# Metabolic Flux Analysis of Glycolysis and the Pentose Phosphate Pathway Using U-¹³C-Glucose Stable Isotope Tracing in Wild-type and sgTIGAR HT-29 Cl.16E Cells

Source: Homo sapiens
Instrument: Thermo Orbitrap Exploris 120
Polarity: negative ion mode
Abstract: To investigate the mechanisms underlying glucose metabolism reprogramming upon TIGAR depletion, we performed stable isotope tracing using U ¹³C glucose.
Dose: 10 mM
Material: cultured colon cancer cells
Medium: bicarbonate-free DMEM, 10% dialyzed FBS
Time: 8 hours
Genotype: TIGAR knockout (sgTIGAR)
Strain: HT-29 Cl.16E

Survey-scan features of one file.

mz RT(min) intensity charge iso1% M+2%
560.5912 3.44 2.4e5 - - -
113.0357 3.44 2.1e5 - - -
282.7778 3.44 1.9e5 - - -
266.8039 3.45 1.1e6 - - -
185.0762 3.45 1.0e6 - - -
132.9002 3.45 1.0e6 - - -
164.8361 3.45 7.8e5 - - -
219.0456 3.45 4.2e5 - - -
116.0628 3.45 3.8e5 - - -
275.9864 3.45 3.4e5 - - -
460.6478 3.45 3.0e5 - - -
562.5880 3.45 2.9e5 - - -
126.9051 3.45 2.9e5 - - -
502.6326 3.45 2.9e5 - - -
328.7567 3.45 2.9e5 - - -
578.5621 3.45 2.7e5 - - -
446.6708 3.45 2.7e5 - - -
576.5650 3.45 2.4e5 - - -
236.7994 3.45 2.3e5 - - -
558.5940 3.45 2.3e5 - - -
574.5679 3.45 2.1e5 - - -
247.0493 3.45 2.0e5 - - -
812.3935 3.45 1.9e5 - - -
442.6768 3.45 1.8e5 - - -
810.3963 3.45 1.8e5 - - -
222.0466 3.45 1.3e6 - - -
270.7980 3.45 1.3e6 - - -
210.8423 3.45 7.5e5 - - -
123.0484 3.45 5.9e5 - - -
152.8837 3.45 5.6e5 - - -
150.8866 3.45 5.5e5 - - -
169.8315 3.45 4.4e5 - - -
212.8394 3.45 4.3e5 - - -
272.7950 3.45 4.0e5 - - -
273.9893 3.45 3.8e5 - - -
200.8062 3.45 3.7e5 - - -
198.8090 3.45 3.1e5 - - -
518.6063 3.45 2.9e5 - - -
178.8588 3.45 2.8e5 - - -
444.6739 3.45 2.8e5 - - -
326.7595 3.45 2.7e5 - - -
520.6033 3.45 2.6e5 - - -
138.8901 3.45 2.4e5 - - -
516.6093 3.45 2.4e5 - - -
826.3705 3.45 2.3e5 - - -
154.9337 3.45 2.2e5 - - -
152.9366 3.45 2.2e5 - - -
504.6295 3.45 2.1e5 - - -
161.8423 3.45 1.9e5 - - -
224.8768 3.45 1.9e5 - - -
155.9111 3.45 1.4e6 - - -
157.9082 3.45 1.2e6 1 17 23
74.0239 3.45 1.1e6 - - -
164.8378 3.45 1.1e6 - - -
168.8320 3.45 1.1e6 - - -
118.0412 3.45 8.5e5 - - -
194.9058 3.45 8.5e5 - - -
285.0015 3.45 8.1e5 - - -
96.9221 3.45 7.7e5 - - -
367.0271 3.45 6.7e5 - - -
283.0808 3.45 5.9e5 - - -
105.0378 3.45 5.7e5 - - -
348.9326 3.45 4.9e5 - - -
255.8220 3.45 4.4e5 - - -
346.9317 3.45 4.1e5 - - -
247.1040 3.45 3.9e5 - - -
219.8454 3.45 3.7e5 - - -
284.7748 3.45 3.6e5 - - -
225.0542 3.45 3.3e5 - - -
144.8697 3.45 3.2e5 - - -
345.9329 3.45 3.1e5 - - -
221.8423 3.45 2.9e5 - - -
342.9337 3.45 2.7e5 - - -
344.9317 3.45 2.5e5 - - -
202.8032 3.45 2.4e5 - - -
285.0778 3.45 2.4e5 - - -
347.9331 3.45 2.1e5 - - -
350.9349 3.45 2.1e5 - - -
309.9412 3.45 2.1e5 - - -
133.8871 3.45 1.9e5 - - -
170.8293 3.45 1.8e5 - - -
462.6450 3.45 1.8e5 - - -
373.1254 3.46 1.8e6 1 8 -
202.0788 3.46 1.8e6 1 15 -
166.8366 3.46 1.5e6 - - -
185.0762 3.46 1.2e6 - - -
378.1420 3.46 1.1e6 - - -
203.0866 3.46 9.6e5 - - -
483.1191 3.46 7.6e5 - - -
167.0656 3.46 4.7e5 - - -
263.1263 3.46 4.4e5 - - -
89.0429 3.46 4.4e5 - - -
146.8668 3.46 3.8e5 - - -
372.1290 3.46 3.7e5 - - -
257.8192 3.46 3.6e5 - - -
154.0623 3.46 3.2e5 - - -
482.1235 3.46 3.2e5 - - -
573.2146 3.46 2.7e5 - - -
149.0551 3.46 2.5e5 - - -
88.0404 3.46 2.5e5 - - -
158.8467 3.46 2.4e5 - - -
227.0221 3.46 2.0e5 - - -
286.7720 3.46 2.0e5 - - -
223.0427 3.46 2.0e5 - - -
519.0960 3.46 1.8e5 - - -
154.9157 3.46 1.8e5 - - -
288.0536 3.46 1.0e6 - - -
271.0394 3.46 6.5e5 - - -
324.0303 3.46 5.8e5 - - -
377.1457 3.46 3.9e5 - - -
283.0298 3.46 3.7e5 - - -
201.0710 3.46 3.7e5 1 23 -
290.0496 3.46 2.6e5 - - -
299.0303 3.46 2.2e5 - - -
90.0188 3.46 1.9e5 - - -
319.0066 3.46 1.9e5 - - -
160.8422 3.47 1.8e6 - - -
140.9759 3.47 3.7e5 - - -
80.9652 3.47 2.4e5 - - -
87.9726 3.47 1.9e5 - - -
193.9790 3.48 3.1e5 - - -
836.6741 3.48 2.5e5 - - -
838.6713 3.48 2.5e5 - - -
695.9983 3.49 1.9e5 - - -
89.0244 3.50 1.8e6 - - -
837.3397 3.50 3.6e5 - - -
195.9761 3.50 2.9e5 - - -
131.0450 3.50 1.9e5 - - -
162.8391 3.51 1.4e6 - - -
837.5060 3.51 2.5e5 - - -
695.3327 3.51 2.1e5 - - -
136.8621 3.51 1.9e5 - - -
693.3352 3.51 1.8e5 - - -
82.9541 3.51 9.8e5 - - -
99.9258 3.51 9.7e5 - - -
84.0455 3.51 3.5e5 - - -
112.9856 3.52 1.1e6 - - -
838.0058 3.52 5.3e5 - - -
132.0487 3.52 3.1e5 - - -
836.0088 3.52 2.7e5 - - -
70.9461 3.52 2.5e5 - - -
82.0298 3.52 2.2e5 - - -
694.6665 3.52 2.1e5 - - -
162.8391 3.52 1.6e6 - - -
134.8661 3.52 8.0e5 - - -
221.9581 3.52 3.0e5 - - -
783.0056 3.52 2.0e5 - - -
134.8649 3.53 1.4e6 - - -
944.0120 3.53 2.0e5 - - -
117.0193 3.53 6.1e5 - - -
142.9729 3.53 3.9e5 - - -
126.0310 3.53 3.1e5 - - -
223.9552 3.53 2.3e5 - - -
112.9856 3.54 1.4e6 - - -
118.9926 3.54 6.8e5 - - -
88.0404 3.54 6.0e5 - - -
219.1068 3.54 2.9e5 - - -
839.0034 3.54 2.0e5 3 82 -
136.8633 3.54 6.4e5 - - -
318.9798 3.54 3.6e5 - - -
138.8602 3.54 2.0e5 - - -
154.9474 3.55 2.9e5 - - -
195.9761 3.55 2.6e5 - - -
73.0295 3.55 3.6e5 - - -
116.0353 3.55 5.9e5 - - -
78.9590 3.55 5.8e5 - - -
142.0510 3.55 3.6e5 - - -
209.1547 3.55 3.0e5 - - -
72.9431 3.55 2.0e5 - - -
160.8420 3.56 1.7e6 - - -
146.0458 3.56 8.7e5 - - -
96.9696 3.56 7.2e5 - - -
80.9652 3.56 4.4e5 - - -
220.0931 3.56 6.9e5 - - -
145.0619 3.57 2.7e5 - - -
197.9580 3.57 2.0e5 - - -
198.9543 3.57 6.7e5 - - -
117.0194 3.57 4.9e5 - - -
104.0353 3.57 4.8e5 - - -
100.0404 3.57 2.4e5 - - -
100.0314 3.57 2.2e5 - - -
162.9824 3.57 2.1e5 - - -
197.8079 3.58 8.5e5 - - -
144.8697 3.58 3.0e5 - - -
837.0081 3.58 2.5e5 - - -
82.9541 3.58 1.2e6 - - -
135.8948 3.58 1.1e6 - - -
96.9696 3.58 9.6e5 - - -
158.9391 3.58 5.1e5 - - -
98.0247 3.58 4.6e5 - - -
133.0143 3.58 3.0e5 - - -
258.9210 3.58 2.9e5 - - -
102.0197 3.58 2.7e5 - - -
176.8590 3.58 2.0e5 - - -
167.8343 3.59 1.8e6 - - -
104.0353 3.59 7.4e5 - - -
168.9894 3.59 7.4e5 - - -
276.9316 3.59 7.3e5 - - -
193.0264 3.59 3.0e5 - - -
312.9083 3.59 2.9e5 - - -
72.0455 3.59 2.8e5 - - -
151.0627 3.59 9.7e5 - - -
100.0315 3.59 3.9e5 - - -
174.8609 3.59 3.6e5 - - -
142.0510 3.59 3.5e5 - - -
319.0065 3.59 3.2e5 - - -
86.0522 3.59 3.2e5 - - -
275.9353 3.59 2.1e5 - - -
324.0302 3.59 9.7e5 - - -
288.0536 3.59 9.4e5 1 9 25
271.0394 3.59 7.5e5 - - -
118.9926 3.59 6.1e5 - - -
482.1235 3.59 3.2e5 - - -
135.8948 3.60 1.3e6 - - -
96.9221 3.60 9.0e5 - - -
288.0467 3.60 2.6e5 - - -
519.0960 3.60 2.5e5 - - -
299.0302 3.60 2.4e5 - - -
194.9058 3.60 1.1e6 - - -
132.9002 3.60 6.3e5 - - -
227.0221 3.60 3.2e5 - - -
134.8837 3.60 3.0e5 - - -
306.0766 3.60 2.9e5 - - -
270.0430 3.60 2.4e5 - - -
324.0235 3.60 2.4e5 - - -
133.8871 3.60 2.0e5 - - -
156.9122 3.61 7.7e5 - - -
483.1193 3.61 6.3e5 - - -
447.1621 3.61 5.6e5 - - -
177.8600 3.61 4.2e5 - - -
283.0298 3.61 3.5e5 - - -
366.0307 3.61 3.0e5 - - -
154.9157 3.61 2.3e5 - - -
339.0559 3.61 2.2e5 - - -
114.0561 3.61 1.0e6 1 11 -
367.0272 3.61 8.3e5 1 20 -
164.8379 3.61 7.8e5 - - -
300.0968 3.61 4.1e5 - - -
114.9195 3.61 3.4e5 - - -
295.0897 3.61 3.3e5 - - -
154.0623 3.61 2.8e5 - - -
179.8602 3.61 2.6e5 - - -
166.8366 3.62 1.7e6 - - -
298.0998 3.62 1.3e6 - - -
112.9225 3.62 1.0e6 - - -
164.0717 3.62 6.4e5 - - -
114.9207 3.62 4.6e5 - - -
219.8453 3.62 4.5e5 - - -
255.8221 3.62 4.2e5 - - -
247.1041 3.62 3.9e5 - - -
257.8192 3.62 3.8e5 - - -
158.9089 3.62 3.7e5 - - -
191.0197 3.62 2.7e5 - - -
208.9346 3.62 2.4e5 - - -
202.8032 3.62 2.3e5 - - -
170.8293 3.62 2.2e5 - - -
152.9366 3.62 1.9e5 - - -
282.7779 3.62 1.9e5 - - -
195.8108 3.62 1.8e6 - - -
270.7980 3.62 1.6e6 - - -
168.8319 3.62 1.1e6 - - -
210.8423 3.62 9.7e5 - - -
283.0808 3.62 8.7e5 - - -
130.0874 3.62 8.5e5 - - -
150.8867 3.62 7.3e5 - - -
180.8596 3.62 6.7e5 - - -
152.8837 3.62 6.5e5 - - -
212.8394 3.62 5.2e5 - - -
178.8588 3.62 4.5e5 - - -
326.7596 3.62 4.1e5 - - -
328.7566 3.62 4.1e5 - - -
285.0778 3.62 4.0e5 - - -
116.0628 3.62 3.9e5 - - -
284.7749 3.62 3.1e5 - - -
516.6093 3.62 2.7e5 - - -
154.8807 3.62 2.4e5 - - -
446.6708 3.62 2.4e5 - - -
198.8090 3.62 2.4e5 - - -
91.0310 3.62 2.3e5 - - -
229.0935 3.62 2.1e5 - - -
592.5389 3.62 2.1e5 - - -
161.8423 3.62 1.9e5 - - -
116.9177 3.62 1.9e5 - - -
594.5362 3.62 1.9e5 - - -
522.6005 3.62 1.8e5 - - -
82.9541 3.63 1.6e6 - - -
266.8039 3.63 1.4e6 - - -
132.9002 3.63 1.1e6 - - -
208.8452 3.63 6.9e5 - - -
272.7950 3.63 6.8e5 - - -
348.9328 3.63 4.8e5 - - -
502.6325 3.63 4.2e5 - - -
234.8023 3.63 4.1e5 - - -
578.5621 3.63 3.9e5 - - -
504.6296 3.63 3.7e5 - - -
518.6064 3.63 3.7e5 - - -
444.6738 3.63 3.6e5 - - -
576.5651 3.63 3.6e5 - - -
159.0411 3.63 3.5e5 - - -
236.7994 3.63 3.4e5 - - -
346.9317 3.63 3.2e5 - - -
520.6034 3.63 3.1e5 - - -
442.6767 3.63 3.1e5 - - -
345.9330 3.63 3.0e5 - - -
342.9338 3.63 2.9e5 - - -
812.3939 3.63 2.9e5 - - -
460.6478 3.63 2.4e5 - - -
808.3995 3.63 2.3e5 - - -
694.4795 3.63 2.3e5 - - -
228.8037 3.63 2.3e5 - - -
247.0493 3.63 2.2e5 - - -
344.9317 3.63 2.2e5 - - -
347.9332 3.63 2.1e5 - - -
233.7998 3.63 2.1e5 - - -
232.8017 3.63 2.0e5 - - -
618.5497 3.63 2.0e5 - - -
117.0387 3.63 1.9e5 - - -
234.7987 3.63 1.9e5 - - -
199.8050 3.63 1.7e6 1 17 24
184.9272 3.63 1.7e6 - - -
201.0255 3.63 1.0e6 - - -
155.8656 3.63 9.6e5 - - -
116.0717 3.63 7.5e5 - - -
170.8333 3.63 6.6e5 - - -
253.0929 3.63 6.5e5 - - -
119.9470 3.63 6.3e5 - - -
84.9512 3.63 6.0e5 - - -
211.0726 3.63 4.8e5 - - -
203.0674 3.63 3.8e5 - - -
172.8301 3.63 3.6e5 - - -
794.4226 3.63 2.8e5 - - -
564.5852 3.63 2.7e5 - - -
221.0458 3.63 2.6e5 - - -
814.3906 3.63 2.3e5 - - -
826.3703 3.63 2.1e5 - - -
458.6509 3.63 2.0e5 - - -
331.0970 3.63 1.9e5 - - -
126.9050 3.63 1.9e5 - - -
153.8686 3.64 1.2e6 - - -
112.9856 3.64 1.0e6 - - -
560.5910 3.64 4.1e5 - - -
810.3967 3.64 3.1e5 - - -
620.5466 3.64 2.6e5 - - -
574.5680 3.64 2.4e5 - - -
796.4198 3.64 2.3e5 - - -
286.7720 3.64 2.1e5 - - -
186.9246 3.64 1.9e5 - - -
462.6449 3.64 1.9e5 - - -
256.2363 3.64 1.8e5 - - -
562.5881 3.64 3.8e5 - - -
500.6354 3.64 3.4e5 - - -
636.5208 3.64 2.3e5 - - -
580.5592 3.64 2.1e5 - - -
100.0315 3.64 2.1e5 - - -
190.8590 3.64 1.9e5 - - -
558.5940 3.64 3.0e5 - - -
151.0627 3.65 5.3e5 - - -
144.8664 3.65 4.8e5 - - -
283.2643 3.65 4.7e5 - - -
223.0284 3.65 3.7e5 - - -
177.9031 3.65 2.5e5 - - -
116.9286 3.66 9.3e5 - - -
281.2486 3.66 3.5e5 - - -
296.0133 3.66 2.1e5 - - -
190.8592 3.66 4.2e5 - - -
189.8614 3.66 3.5e5 - - -
88.0404 3.66 3.2e5 - - -
112.9856 3.67 9.0e5 - - -
255.2330 3.67 8.9e5 - - -
285.0015 3.67 8.5e5 1 11 -
123.0484 3.67 5.2e5 - - -
146.8634 3.67 3.7e5 - - -
192.8563 3.67 2.5e5 - - -
295.8199 3.67 2.0e5 - - -
119.9470 3.67 1.6e6 - - -
219.8454 3.67 8.6e5 - - -
257.8191 3.67 8.3e5 - - -
255.8221 3.67 7.1e5 - - -
121.9441 3.67 5.1e5 - - -
221.8424 3.67 5.0e5 - - -
259.8162 3.67 3.4e5 - - -
261.8923 3.67 2.2e5 - - -
309.9411 3.68 5.2e5 - - -
234.9758 3.68 1.9e5 - - -
146.9660 3.68 1.5e6 - - -
74.0239 3.68 1.4e6 - - -
311.9382 3.68 3.1e5 - - -
94.9251 3.69 1.5e6 - - -
123.0484 3.69 8.3e5 - - -
167.0657 3.69 4.1e5 - - -
280.9786 3.70 2.2e5 - - -
245.0434 3.70 1.8e5 - - -
143.9915 3.70 2.2e5 - - -
116.9725 3.71 1.0e6 - - -
156.9907 3.71 4.8e5 - - -
164.0717 3.71 3.7e5 - - -
221.0458 3.71 3.0e5 - - -
221.0473 3.71 2.8e5 - - -
305.0231 3.71 2.7e5 - - -
202.0263 3.71 2.1e5 - - -
